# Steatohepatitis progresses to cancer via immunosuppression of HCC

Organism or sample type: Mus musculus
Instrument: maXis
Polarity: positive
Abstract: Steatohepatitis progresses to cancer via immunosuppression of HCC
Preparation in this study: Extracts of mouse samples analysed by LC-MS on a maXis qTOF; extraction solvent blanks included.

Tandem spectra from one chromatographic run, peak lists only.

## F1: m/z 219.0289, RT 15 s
strong (>30%): 219.029 149.994
medium (5-30%): 177.063 134.021 90.977 82.944
weak (<5%): 204.093 203.073 203.041 202.063 201.128 186.076 183.114 178.073 159.055 152.000 149.964 147.108 145.062 130.122 130.077 127.050 116.071 115.043 104.993 87.981 85.082 84.077

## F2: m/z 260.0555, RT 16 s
strong (>30%): 260.054
medium (5-30%): 226.899 214.007 191.077 191.042 144.107 134.016 122.922
weak (<5%): 241.154 240.119 237.046 232.020 203.055 191.980 187.119 170.100 170.043 148.042 135.982 130.099 129.109 123.096 116.030 115.086

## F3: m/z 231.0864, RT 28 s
strong (>30%): 231.085 86.097
medium (5-30%): 221.082 207.031 199.076 187.145 186.117 171.091 144.066 132.103 100.075
weak (<5%): 215.143 215.087 209.059 204.979 198.078 184.043 166.086 162.983 148.080 126.053 97.994

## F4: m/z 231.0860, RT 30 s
strong (>30%): 231.084 86.096
medium (5-30%): 216.093 215.104 214.107 213.019 212.997 206.057 204.107 198.069 175.120 174.012 173.091 169.121 168.048 162.973 152.074 138.003 132.099 130.048 129.103 129.066 127.088 126.059 113.053 100.072 100.048 83.083

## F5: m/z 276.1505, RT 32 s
strong (>30%): 276.150 230.141
medium (5-30%): 258.145 257.159 251.118 245.036 240.030 239.106 230.089 222.106 188.126 187.113 185.139 183.084 168.081 165.129 161.070 159.078 154.954 145.022 144.123 132.101 131.084 130.087 129.104 113.071 96.043 86.098

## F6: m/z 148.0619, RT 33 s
strong (>30%): 148.065 84.043
medium (5-30%): 139.085 133.031 132.009 131.954 131.052 130.085 130.054 126.060 120.999 120.083 120.053 119.052 104.103 104.054 103.052 102.054 93.070 91.052 88.037 85.025 84.078 74.950

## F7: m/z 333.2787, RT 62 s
strong (>30%): 333.276 331.262
medium (5-30%): 331.220 326.259 316.168 314.171 314.135 267.114 257.146 249.167 225.110 216.084 214.040 200.138 176.802 167.088 166.087 159.095 131.047 129.105 125.069 120.075 109.102 86.096
weak (<5%): 281.149 257.005 98.058 95.087

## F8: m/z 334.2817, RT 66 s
strong (>30%): 334.279 332.266 244.958 224.033 217.084 216.101 215.141 201.123 189.078 119.083
medium (5-30%): 332.232 325.249 319.126 316.149 269.152 243.141 241.007 216.148 207.120 203.181 200.055 193.164 186.087 183.144 180.146 180.057 155.116 147.109

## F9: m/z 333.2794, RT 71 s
strong (>30%): 333.280 331.263 166.088
medium (5-30%): 331.697 315.166 239.238 217.082 216.100 167.089 159.092 120.080
weak (<5%): 316.685 313.189 290.148 267.890 266.097 252.106 238.015 228.059 215.143 189.122 180.122 164.092 147.090 131.053 130.050 112.079 97.061

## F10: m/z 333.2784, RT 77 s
strong (>30%): 333.279 331.263
medium (5-30%): 331.219 325.750 318.102 314.277 298.128 269.229 266.236 252.951 236.070 225.128 217.085 213.109 207.124 202.086 193.148 173.125 166.086 157.138 150.062 149.128 147.078 120.081 118.066 86.091 84.044 81.068

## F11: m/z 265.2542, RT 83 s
strong (>30%): 265.254 152.059 120.081
medium (5-30%): 247.240 247.078 246.091 244.017 230.045 229.065 228.900 224.003 221.089 209.035 188.981 166.088 153.043 150.056 139.032 137.047 136.121 135.119 121.100 121.084 112.030 110.032 109.063 97.076
weak (<5%): 165.168

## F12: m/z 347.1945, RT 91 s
strong (>30%): 330.161 330.135 329.177 327.679 327.163 321.762 312.163 311.300 283.013 232.132 229.138 220.141 216.155 216.098 213.162 201.128 201.007 193.095 188.112 186.112 185.161 184.110 167.087 163.060 133.104 129.102 116.076 101.072

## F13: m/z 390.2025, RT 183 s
strong (>30%): 390.199 293.149 166.086 120.081
medium (5-30%): 388.216 388.181 314.189 313.158 312.212 294.158 271.039 262.114 261.143 247.147 242.113 235.103 227.146 217.104 215.125 201.128 187.107 181.137 159.087 148.081 132.102 121.090 104.052 86.096

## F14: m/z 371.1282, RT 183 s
strong (>30%): 291.171 166.088
medium (5-30%): 371.131 369.247 369.201 297.228 292.171 273.161 215.144 167.087 148.077 140.070
weak (<5%): 369.151 351.173 327.168 316.236 315.229 253.160 239.103 228.035 227.145 216.134 181.136 169.102 147.116 141.075 116.069 113.071

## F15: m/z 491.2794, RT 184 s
strong (>30%): 491.283 489.237 229.157 145.063
medium (5-30%): 437.203 427.210 405.701 405.201 397.169 344.181 288.118 263.143 235.151 217.128 215.145 215.111 213.121 201.123 185.169 183.149 173.126 169.133 165.127 143.120 136.078 129.105 120.082 86.096

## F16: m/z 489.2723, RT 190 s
strong (>30%): 489.274 201.127
medium (5-30%): 487.291 486.794 486.262 486.219 401.232 399.726 378.193 375.196 324.124 320.114 311.224 277.163 263.138 259.110 245.193 229.122 211.147 199.181 183.150 173.130 169.100 152.074 132.080 120.085 116.071 86.096

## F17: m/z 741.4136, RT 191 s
strong (>30%): 741.417 415.218 284.122
medium (5-30%): 739.420 739.358 442.228 431.761 424.258 416.232 414.152 343.204 327.201 302.142 298.195 297.198 293.189 285.149 246.094 244.094 243.134 232.105 229.140 228.138 183.115 180.102 155.084 136.078 127.086

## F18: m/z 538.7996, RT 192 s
strong (>30%): 538.796 537.284 432.723 213.125 185.166 136.079 120.083 86.096
medium (5-30%): 537.200 536.334 536.298 536.244 529.288 433.219 389.200 303.173 245.189 233.158 217.134 214.159 214.127 213.163 181.133 180.113 170.084 169.060 167.088 129.105

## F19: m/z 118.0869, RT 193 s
strong (>30%): 118.086
medium (5-30%): 118.118 117.075

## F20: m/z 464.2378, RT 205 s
strong (>30%): 464.238
medium (5-30%): 367.185
weak (<5%): 462.244 462.183 443.117 380.157 379.156 368.188 361.144 359.128 350.217 349.171 330.682 322.181 321.180 268.120 261.129 253.153 249.118 246.081 201.126 180.101 154.089 138.056 130.101 130.066 120.080 86.097

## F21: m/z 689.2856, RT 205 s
strong (>30%): 689.282 344.175 343.166
medium (5-30%): 687.382 686.427 686.371 686.261 591.320 564.203 469.259 466.237 345.180 285.157 279.145 263.155 211.126 187.113 180.103 164.074
weak (<5%): 687.281 592.342 586.309 565.207 463.225 440.233 426.153 299.175 201.107

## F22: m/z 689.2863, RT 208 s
strong (>30%): 689.287 344.176 343.165
medium (5-30%): 687.408 687.273 686.395 686.257 685.427 591.320 589.301 566.309 565.299 471.281 469.257 466.229 464.219 458.272 440.214 346.181 345.178 303.170 285.166 263.139 229.157 211.125 180.103 159.092 86.096

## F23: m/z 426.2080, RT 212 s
strong (>30%): 305.180 180.104
medium (5-30%): 424.259 424.184 390.262 389.268 379.676 372.270 371.266 354.251 353.244 300.134 267.107 212.163 211.149 181.105 120.080
weak (<5%): 407.212 378.662 323.199 313.223 205.108 199.151 185.080 149.133 136.075 133.099 116.072

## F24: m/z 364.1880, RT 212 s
strong (>30%): 362.171 354.693 354.218 347.219 339.223 337.207 336.191 309.222 293.214 277.085 276.703 275.084 273.151 251.156 246.111 227.100 224.150 223.103 222.160 218.119 207.115 175.095 170.028 154.802 147.122 131.056 116.070 86.096

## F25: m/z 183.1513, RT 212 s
strong (>30%): 183.152 156.141
medium (5-30%): 160.972 159.968 142.048 141.958
weak (<5%): 179.974 177.983 164.074 162.034 161.972 157.146 146.976 144.002 141.025 131.000 122.980 116.080 115.981 112.025 104.984 85.061

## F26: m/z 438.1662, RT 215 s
strong (>30%): 438.164
medium (5-30%): 436.249 436.180 423.370 421.161 420.919 420.237 420.152 420.115 366.202 358.205 341.112 324.103 307.103 305.095 295.106 279.111 269.188 267.163 261.099 256.111 244.100 229.158 227.115 211.148 201.126 181.099 180.106

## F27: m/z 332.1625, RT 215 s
strong (>30%): 332.164
medium (5-30%): 330.127 323.225 317.214 315.198 314.156 314.133 312.192 299.210 289.127 285.187 281.188 264.129 258.108 236.126 215.182 210.101 184.090 175.126 174.113 173.095 147.115 145.102 139.065 132.110 130.068 120.082 113.130

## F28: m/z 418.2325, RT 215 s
strong (>30%): 418.235
medium (5-30%): 416.298 416.230 399.174 398.174 395.750 352.159 321.172 303.172 286.106 285.202 283.107 277.201 276.159 235.104 228.122 227.120 214.159 205.108 178.094 159.098 144.080 132.102 130.066 116.072 106.065 87.102 86.097

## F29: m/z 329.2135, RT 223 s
strong (>30%): 329.216 254.200
medium (5-30%): 312.297 311.295 309.156 309.116 292.203 253.196 247.245 233.119 209.130 183.123 179.163 171.117 161.135 160.135 158.105 157.100 153.093 151.145 147.115 146.106 143.079 135.117 133.104 131.090 125.064 86.097

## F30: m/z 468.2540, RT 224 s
strong (>30%): 468.252 344.172 285.161
medium (5-30%): 466.268 466.157 465.221 458.794 452.286 443.184 433.302 411.243 392.259 383.226 345.166 343.166 335.172 283.144 225.140 211.123 199.172 186.114 156.076 154.092 136.072 132.045 122.096 86.094 81.068
